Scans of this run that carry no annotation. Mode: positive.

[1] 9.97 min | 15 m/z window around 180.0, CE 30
m/z 178.1075 = 14.43; 177.9562 = 16.78; 173.0785 = 11.89; 163.9770 = 20.62; 161.0093 = 11.33; 160.0133 = 14.15; 159.0130 = 100.00; 156.9975 = 10.52; 149.0231 = 12.45; 144.9974 = 14.00; 132.9588 = 26.86; 132.1018 = 13.40; 130.9818 = 28.34; 123.0805 = 16.14; 119.9511 = 18.07; 116.9663 = 36.43; 105.0338 = 11.27; 102.9485 = 13.85; 95.0859 = 10.93; 73.0290 = 11.21; 67.9355 = 12.79; 51.9407 = 19.85

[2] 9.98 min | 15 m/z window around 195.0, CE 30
m/z 195.1741 = 16.81; 191.1421 = 14.58; 187.0087 = 100.00; 172.9930 = 26.12; 156.9983 = 52.00; 139.1116 = 24.80; 137.0960 = 12.52; 132.1017 = 16.13; 123.0804 = 13.88; 121.1013 = 14.50; 111.1171 = 15.06; 109.1014 = 16.61; 107.0858 = 12.71; 100.0760 = 14.31; 95.0859 = 21.73; 93.0705 = 11.87; 89.0601 = 14.38; 83.0861 = 15.98; 81.0703 = 17.08; 74.0970 = 46.88; 69.0705 = 27.03; 57.0706 = 21.33

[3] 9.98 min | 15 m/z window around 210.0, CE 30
m/z 209.1533 = 12.73; 209.1168 = 16.15; 202.9635 = 93.80; 202.0247 = 13.29; 201.0243 = 100.00; 192.9615 = 14.81; 188.9482 = 10.88; 187.0085 = 32.96; 186.9687 = 34.55; 177.9565 = 8.34; 175.9039 = 8.64; 174.9324 = 8.91; 171.0137 = 71.48; 160.9167 = 25.88; 158.0270 = 11.09; 156.9984 = 11.15; 149.0232 = 17.27; 141.0003 = 15.61; 95.0859 = 11.43; 95.0495 = 11.00; 80.9483 = 28.30; 57.0706 = 11.04

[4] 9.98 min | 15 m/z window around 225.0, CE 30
m/z 224.1280 = 40.82; 219.0456 = 9.38; 217.0194 = 11.83; 216.0413 = 9.59; 215.0401 = 72.41; 201.0244 = 29.98; 187.0093 = 14.54; 185.0296 = 54.35; 171.0137 = 18.80; 165.0544 = 18.46; 158.9639 = 8.58; 141.0002 = 14.56; 121.0648 = 8.75; 107.0859 = 9.19; 95.0859 = 12.00; 95.0495 = 18.88; 93.0703 = 24.05; 90.9771 = 100.00; 81.0704 = 13.85; 79.0547 = 9.72; 69.0706 = 13.51; 57.0706 = 13.61

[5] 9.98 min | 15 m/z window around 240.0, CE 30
m/z 239.0731 = 10.77; 238.0800 = 21.88; 237.1468 = 10.89; 237.0790 = 91.11; 235.1679 = 8.15; 231.0351 = 18.33; 226.8934 = 14.64; 223.0633 = 22.45; 218.8686 = 6.99; 201.0243 = 17.46; 171.0137 = 6.93; 123.1169 = 26.42; 109.1014 = 7.59; 107.0531 = 7.82; 95.0859 = 12.72; 91.0581 = 14.99; 81.0704 = 26.34; 71.0861 = 7.10; 69.0705 = 8.59; 67.0549 = 9.64; 58.0659 = 100.00; 57.0706 = 21.03

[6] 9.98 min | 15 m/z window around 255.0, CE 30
m/z 253.1418 = 21.55; 251.1260 = 29.59; 250.1884 = 23.34; 249.1846 = 100.00; 245.0501 = 39.48; 218.8677 = 35.55; 215.0400 = 38.16; 209.1167 = 24.34; 185.0294 = 24.29; 107.0858 = 20.58; 98.9845 = 27.71; 95.0859 = 41.50; 90.9771 = 37.18; 83.0860 = 20.26; 81.0704 = 32.67; 80.9484 = 26.39; 71.0862 = 18.68; 69.0705 = 26.20; 67.0550 = 20.12; 57.0707 = 48.56; 55.0550 = 21.58; 51.9407 = 27.88

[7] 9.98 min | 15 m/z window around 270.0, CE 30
m/z 256.2636 = 21.44; 236.8783 = 38.45; 220.8843 = 75.88; 219.8739 = 37.77; 218.8682 = 100.00; 208.8836 = 24.68; 109.1013 = 36.52; 106.0866 = 28.03; 97.1016 = 20.06; 95.0858 = 50.54; 88.0762 = 52.44; 85.1015 = 23.91; 83.0860 = 31.08; 81.0704 = 40.77; 72.9377 = 21.33; 71.0862 = 49.58; 70.0658 = 28.83; 69.0706 = 37.35; 67.9356 = 26.61; 57.0706 = 80.47; 55.0549 = 19.29; 51.9407 = 62.45

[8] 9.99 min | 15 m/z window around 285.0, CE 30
m/z 284.2948 = 43.75; 283.2578 = 20.06; 282.2781 = 68.02; 281.2952 = 23.82; 236.8784 = 28.93; 226.8938 = 24.11; 221.8844 = 23.95; 220.8839 = 100.00; 219.8728 = 24.99; 218.8685 = 76.46; 208.8834 = 45.36; 149.0231 = 22.18; 102.9484 = 55.08; 95.0859 = 36.91; 88.0761 = 19.13; 81.0704 = 30.93; 72.9377 = 23.96; 71.0861 = 19.56; 69.0705 = 25.15; 67.9356 = 23.21; 57.0706 = 40.92; 51.9407 = 39.26

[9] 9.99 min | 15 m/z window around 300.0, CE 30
m/z 293.1736 = 17.22; 268.9032 = 25.00; 254.8876 = 28.52; 236.8783 = 36.47; 226.8934 = 34.55; 220.8847 = 42.68; 219.8698 = 25.49; 218.8683 = 100.00; 208.8834 = 23.17; 149.0233 = 18.08; 121.1013 = 16.58; 109.1013 = 25.76; 95.0859 = 27.95; 90.9770 = 54.79; 83.0861 = 18.81; 81.0705 = 28.08; 80.9485 = 31.93; 71.0862 = 19.01; 69.0706 = 19.59; 67.0549 = 16.02; 57.0707 = 39.82; 51.9407 = 31.25

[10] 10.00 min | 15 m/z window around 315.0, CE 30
m/z 314.2765 = 25.17; 313.2730 = 100.00; 311.0974 = 17.94; 310.3084 = 22.05; 309.2038 = 45.87; 255.1222 = 18.47; 237.1117 = 33.91; 225.0427 = 17.18; 220.8844 = 17.55; 218.8686 = 20.72; 209.1167 = 39.45; 109.1014 = 17.80; 95.0858 = 27.03; 93.0370 = 28.54; 91.0579 = 29.64; 85.1015 = 20.43; 83.0859 = 18.12; 81.0703 = 23.78; 71.0862 = 33.54; 69.0705 = 21.85; 57.0706 = 62.21; 55.0550 = 15.10

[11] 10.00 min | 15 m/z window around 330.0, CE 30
m/z 330.3365 = 8.40; 327.0773 = 9.56; 326.2945 = 11.49; 325.2921 = 40.58; 313.2728 = 8.53; 220.8836 = 5.02; 218.8679 = 11.79; 109.1014 = 6.55; 98.9844 = 9.41; 95.0860 = 9.62; 95.0338 = 4.49; 94.0365 = 4.55; 93.0370 = 100.00; 85.1016 = 4.67; 83.0861 = 5.22; 81.0702 = 7.53; 80.9482 = 7.99; 75.0267 = 25.98; 71.0862 = 6.84; 69.0704 = 6.30; 67.0548 = 5.75; 57.0707 = 13.44

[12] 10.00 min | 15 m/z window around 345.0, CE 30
m/z 342.3079 = 13.45; 342.2636 = 24.63; 341.3048 = 55.03; 330.3260 = 23.45; 329.3230 = 86.91; 105.0733 = 23.39; 97.1015 = 17.43; 95.0859 = 17.63; 93.0370 = 100.00; 91.0578 = 68.16; 85.1016 = 12.74; 83.0861 = 17.37; 81.0704 = 16.85; 79.0215 = 18.26; 77.0423 = 60.16; 75.0267 = 23.90; 71.0862 = 25.39; 69.0705 = 16.08; 61.0112 = 17.13; 59.0320 = 12.96; 58.0659 = 23.41; 57.0706 = 35.72

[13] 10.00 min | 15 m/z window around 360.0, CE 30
m/z 358.3665 = 6.42; 355.2763 = 8.18; 354.2689 = 31.81; 353.2658 = 100.00; 341.3057 = 14.36; 267.2666 = 7.65; 266.9813 = 7.39; 226.9513 = 9.23; 158.9639 = 6.48; 123.1169 = 6.39; 109.1013 = 12.51; 95.0859 = 15.10; 93.0370 = 22.69; 90.9770 = 16.77; 85.1017 = 8.09; 83.0861 = 8.76; 81.0704 = 10.57; 80.9482 = 7.70; 71.0862 = 13.45; 69.0706 = 8.98; 64.9780 = 7.61; 57.0707 = 19.64

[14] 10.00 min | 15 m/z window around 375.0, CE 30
m/z 195.1223 = 53.71; 167.0551 = 54.00; 109.1009 = 67.58; 101.0597 = 31.08; 97.1014 = 29.05; 95.0857 = 63.23; 93.0369 = 90.43; 91.0577 = 50.20; 90.9769 = 64.65; 89.0601 = 64.55; 88.0759 = 33.76; 83.0860 = 53.37; 82.9454 = 41.16; 81.0702 = 48.27; 80.9484 = 100.00; 71.0861 = 34.47; 69.0704 = 50.39; 67.0549 = 38.06; 64.9780 = 49.80; 57.0706 = 68.90; 55.0549 = 43.36; 51.9407 = 29.22

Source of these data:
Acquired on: Thermo Q Exactive Orbitrap
Method: positive ion mode, C18 reversed phase
Run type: standard
Material: small molecule standard mixes
Run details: pulldowngroup: standards; chromatography: Reversed phase; Thermo Hypersil GOLD aQ C18 (100 x 2.1mm,1.9um); sample source: standards (STD)
Project: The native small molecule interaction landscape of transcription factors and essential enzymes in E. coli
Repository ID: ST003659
